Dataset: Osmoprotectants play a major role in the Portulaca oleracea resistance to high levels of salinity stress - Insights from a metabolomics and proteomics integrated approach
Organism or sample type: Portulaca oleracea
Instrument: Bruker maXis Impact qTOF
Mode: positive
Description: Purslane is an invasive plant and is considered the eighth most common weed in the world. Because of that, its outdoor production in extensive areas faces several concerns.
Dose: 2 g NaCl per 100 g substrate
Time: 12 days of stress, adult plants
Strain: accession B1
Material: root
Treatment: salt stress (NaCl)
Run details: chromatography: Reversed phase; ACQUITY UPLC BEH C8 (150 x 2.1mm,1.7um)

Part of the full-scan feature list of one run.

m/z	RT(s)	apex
739.201	1013	7.4e2
430.912	1014	8.8e2
780.556	1015	1.1e3
406.329	1015	8.9e2
984.205	1015	8.5e2
827.712	1015	7.1e2
924.800	1015	1.4e3
797.580	1015	1.3e3
867.619	1015	1.3e3
470.333	1016	1.2e3
664.465	1016	9.9e2
777.896	1016	7.6e2
855.956	1016	7.4e2
897.141	1016	8.6e2
378.900	1016	8.0e2
344.228	1016	7.9e2
681.159	1016	7.5e2
1013.223	1016	7.5e2
693.493	1017	7.9e2
758.549	1017	7.3e2
424.362	1018	7.8e2
810.080	1018	9.3e2
356.909	1019	1.1e3
855.623	1019	9.6e2
955.183	1019	9.0e2
815.709	1019	8.5e2
778.235	1019	1.2e3
441.298	1019	8.5e2
473.827	1019	8.5e2
946.878	1019	7.9e2
438.379	1020	7.6e2
898.783	1020	8.8e2
482.405	1021	9.6e2
839.101	1021	9.2e2
700.506	1021	7.1e2
701.177	1021	1.1e3
926.162	1021	1.0e3
834.754	1021	8.4e2
720.189	1022	1.1e3
835.937	1022	8.6e2
794.720	1022	7.2e2
913.804	1023	1.3e3
858.702	1023	9.2e2
912.801	1023	1.3e3
368.425	1023	8.6e2
832.687	1024	8.0e2
654.331	1024	7.6e2
1042.247	1025	1.0e3
836.271	1025	8.2e2
855.954	1025	7.7e2
526.432	1026	9.4e2
505.855	1026	8.4e2
378.901	1027	9.6e2
468.389	1027	7.0e2
522.598	1028	9.9e2
780.556	1028	9.2e2
907.762	1028	9.2e2
430.913	1028	9.6e2
857.699	1029	1.2e3
491.838	1029	9.6e2
693.493	1029	9.2e2
926.162	1029	8.4e2
820.743	1029	7.6e2
438.379	1029	7.5e2
984.204	1029	8.8e2
360.323	1029	8.2e2
1521.969	1029	7.1e2
816.926	1030	1.1e3
681.493	1030	1.1e3
383.366	1030	1.0e3
838.598	1031	9.0e2
778.230	1031	8.5e2
897.141	1032	8.8e2
326.886	1032	7.6e2
505.855	1032	8.4e2
874.967	1032	8.3e2
797.741	1032	7.3e2
955.186	1033	7.2e2
845.698	1033	8.0e2
739.203	1033	7.8e2
925.661	1034	9.1e2
825.775	1034	8.0e2
297.241	1034	7.9e2
836.272	1035	1.0e3
955.687	1035	7.6e2
797.245	1035	7.7e2
430.912	1036	9.0e2
841.725	1036	7.7e2
780.557	1036	1.1e3
808.737	1036	9.0e2
433.331	1036	8.6e2
550.628	1037	9.5e2
984.205	1037	8.8e2
868.122	1038	1.1e3
751.534	1038	7.7e2
1041.744	1038	7.7e2
913.662	1038	7.6e2
720.187	1038	7.9e2
642.800	1039	8.3e2
817.260	1039	7.4e2
884.719	1039	1.3e3
927.817	1039	9.0e2
438.377	1040	8.9e2
913.991	1040	8.9e2
809.577	1041	1.0e3
513.843	1041	9.6e2
797.580	1042	1.2e3
453.783	1042	8.1e2
526.429	1042	9.3e2
836.273	1042	9.3e2
482.406	1042	8.1e2
722.514	1042	7.6e2
867.741	1043	1.0e3
1013.225	1043	9.8e2
664.467	1043	1.0e3
831.682	1043	8.7e2
623.031	1044	9.7e2
424.897	1044	8.8e2
739.871	1044	8.4e2
368.426	1044	8.4e2
486.306	1045	1.0e3
458.261	1045	8.8e2
1012.723	1045	8.4e2
874.968	1045	7.3e2
720.190	1045	7.7e2
838.599	1046	9.0e2
526.431	1047	9.4e2
869.695	1047	7.2e2
722.516	1048	1.0e3
926.162	1048	9.3e2
438.381	1048	8.8e2
378.900	1048	7.6e2
1013.728	1048	7.1e2
758.548	1048	7.4e2
1100.287	1050	7.2e2
829.725	1050	1.3e3
433.332	1050	7.7e2
344.229	1050	7.2e2
846.703	1051	1.4e3
308.193	1052	9.2e2
1071.268	1052	7.4e2
482.404	1052	1.0e3
1041.747	1052	8.2e2
739.537	1053	1.0e3
838.600	1053	9.8e2
531.853	1053	7.6e2
781.057	1053	7.2e2
758.884	1053	1.1e3
855.619	1054	1.1e3
896.641	1054	1.0e3
719.855	1054	9.4e2
984.204	1054	9.0e2
925.661	1055	1.1e3
368.428	1055	9.3e2
931.774	1055	8.8e2
751.536	1055	8.4e2
830.729	1055	1.1e3
458.260	1055	9.8e2
847.705	1055	8.7e2
823.759	1055	7.8e2
550.630	1056	7.3e2
855.287	1056	7.1e2
780.557	1057	8.4e2
826.777	1057	1.0e3
473.826	1057	7.2e2
722.514	1058	8.8e2
470.334	1058	8.0e2
306.894	1058	1.1e3
873.720	1059	1.0e3
835.938	1059	9.5e2
909.732	1059	8.1e2
948.750	1059	1.0e3
984.204	1059	9.7e2
406.331	1059	8.4e2
897.141	1059	8.3e2
1041.744	1059	7.4e2
360.324	1059	7.2e2
856.743	1060	1.2e3
489.807	1060	8.9e2
862.787	1060	8.7e2
361.028	1060	8.6e2
837.776	1060	8.5e2
954.683	1060	1.0e3
591.609	1060	8.4e2
888.802	1061	1.0e3
505.854	1061	9.7e2
867.619	1061	8.9e2
661.815	1061	8.2e2
855.620	1061	7.6e2
324.152	1062	1.2e3
797.244	1062	1.0e3
700.507	1062	8.1e2
297.243	1062	7.8e2
482.407	1062	7.4e2
522.597	1062	8.0e2
441.298	1063	1.1e3
797.912	1063	7.3e2
816.592	1063	7.2e2
836.274	1063	8.4e2
889.805	1063	8.3e2
1042.245	1064	1.0e3
722.519	1064	8.3e2
717.595	1064	7.5e2
367.113	1065	1.2e3
777.896	1065	7.8e2
915.821	1065	1.2e3
409.383	1065	1.1e3
470.332	1065	8.6e2
909.727	1065	7.8e2
817.261	1065	7.1e2
831.720	1066	1.0e3
832.724	1066	8.8e2
397.270	1066	7.4e2
855.954	1066	7.1e2
513.841	1066	9.4e2
809.578	1066	9.4e2
453.785	1066	9.1e2
353.266	1066	8.3e2
914.816	1067	1.3e3
356.909	1067	9.1e2
1100.289	1067	7.1e2
549.407	1067	1.4e3
781.058	1067	1.1e3
479.240	1067	9.2e2
664.464	1068	9.3e2
810.788	1068	1.1e3
797.581	1068	9.7e2
758.550	1068	8.3e2
290.183	1068	8.2e2
759.641	1068	8.1e2
811.795	1069	1.0e3
696.664	1069	8.5e2
623.030	1070	7.2e2
874.970	1070	1.1e3
839.099	1070	9.3e2
751.535	1070	8.9e2
486.305	1070	8.1e2
523.865	1071	7.2e2
550.628	1072	8.8e2
955.184	1072	8.8e2
388.254	1072	8.2e2
874.965	1072	7.8e2
461.363	1073	1.1e3
780.558	1073	1.1e3
433.331	1073	1.2e3
752.037	1073	8.8e2
777.898	1074	1.1e3
855.620	1074	8.2e2
879.811	1074	9.4e2
900.736	1074	9.3e2
810.754	1074	8.0e2
1099.786	1074	7.4e2
368.425	1075	8.2e2
823.754	1075	7.2e2
864.798	1075	7.1e2
904.824	1077	1.2e3
838.599	1077	9.0e2
344.228	1077	8.6e2
797.913	1077	8.2e2
700.509	1077	7.8e2
308.195	1077	7.7e2
896.641	1077	1.1e3
691.580	1077	9.2e2
925.661	1078	8.0e2
523.863	1078	7.3e2
751.536	1078	9.3e2
925.752	1078	8.8e2
955.188	1078	7.9e2
952.832	1078	7.6e2
836.273	1079	9.9e2
470.332	1079	9.4e2
983.704	1079	8.9e2
550.629	1080	1.2e3
961.896	1080	7.6e2
953.836	1080	7.2e2
838.785	1080	1.4e3
388.254	1080	8.5e2
908.777	1081	1.2e3
722.514	1081	9.0e2
700.843	1081	9.4e2
778.232	1082	1.1e3
438.379	1082	1.1e3
839.100	1082	1.0e3
681.493	1082	8.8e2
468.389	1082	8.7e2
720.525	1082	7.4e2
897.141	1083	9.5e2
1222.993	1083	8.4e2
367.114	1084	1.0e3
758.551	1084	9.7e2
752.038	1084	7.4e2
872.717	1084	7.1e2
691.579	1084	9.8e2
955.183	1084	9.3e2
1012.723	1084	7.8e2
739.204	1084	7.7e2
672.671	1085	8.3e2
960.894	1085	8.1e2
867.619	1085	1.1e3
722.513	1085	7.5e2
839.789	1086	1.2e3
720.191	1086	8.8e2
1013.225	1086	8.8e2
368.882	1086	8.6e2
550.629	1086	8.1e2
603.770	1086	7.8e2
797.580	1087	9.9e2
864.801	1087	9.3e2
777.897	1087	9.2e2
424.897	1087	9.1e2
751.537	1087	7.3e2
308.890	1087	7.2e2
650.689	1087	1.2e3
885.732	1087	8.5e2
984.204	1087	8.4e2
896.639	1088	9.1e2
926.163	1088	8.1e2
723.015	1088	7.2e2
689.643	1088	7.1e2
859.714	1088	9.6e2
368.426	1088	9.0e2
341.342	1088	7.1e2
688.644	1089	1.1e3
759.220	1089	1.1e3
361.027	1089	1.0e3
623.031	1089	9.4e2
1042.247	1089	8.5e2
587.358	1090	1.1e3
326.887	1090	8.4e2
867.620	1090	7.6e2
941.842	1090	7.4e2
809.578	1090	1.1e3
672.672	1090	1.0e3
458.262	1090	8.4e2
417.265	1090	7.9e2
816.927	1090	7.8e2
700.842	1090	7.0e2
356.909	1091	1.0e3
430.912	1092	1.3e3
797.245	1092	9.6e2
523.864	1092	8.2e2
780.557	1093	1.1e3
1222.992	1093	8.2e2
300.930	1094	1.1e3
959.963	1094	8.5e2
923.011	1094	1.3e3
378.900	1094	1.1e3
836.275	1094	8.0e2
304.896	1096	1.3e3
324.152	1096	9.8e2
522.598	1096	8.3e2
549.410	1096	7.3e2
928.832	1096	1.2e3
850.782	1096	8.8e2
700.842	1096	7.4e2
722.514	1097	9.9e2
664.467	1097	7.4e2
509.849	1098	7.6e2
306.894	1098	1.0e3
924.749	1098	9.5e2
949.762	1099	1.2e3
897.732	1099	7.5e2
453.784	1099	1.3e3
513.841	1099	9.3e2
339.344	1100	9.6e2
436.872	1101	1.1e3
368.881	1101	8.7e2
316.869	1101	1.1e3
623.030	1101	7.8e2
297.879	1102	7.3e2
294.878	1103	9.0e2
353.266	1103	7.5e2
489.807	1104	1.1e3
495.832	1105	7.8e2
523.864	1105	9.5e2
482.405	1107	7.7e2
623.031	1107	8.0e2
504.855	1108	7.5e2
345.133	1108	1.2e3
509.850	1110	8.9e2
531.852	1110	1.1e3
388.255	1110	1.0e3
420.792	1111	1.1e3
356.909	1111	7.1e2
322.827	1113	1.0e3
426.804	1114	1.0e3
294.879	1114	9.4e2
339.344	1114	8.0e2
382.838	1114	9.7e2
495.832	1115	8.8e2
345.137	1116	9.6e2
430.854	1116	7.8e2
623.030	1118	9.0e2
1521.970	1118	7.2e2
345.135	1120	1.2e3
420.790	1120	8.0e2
356.909	1123	7.8e2
322.824	1124	7.2e2
492.840	1124	7.7e2
404.822	1125	1.2e3
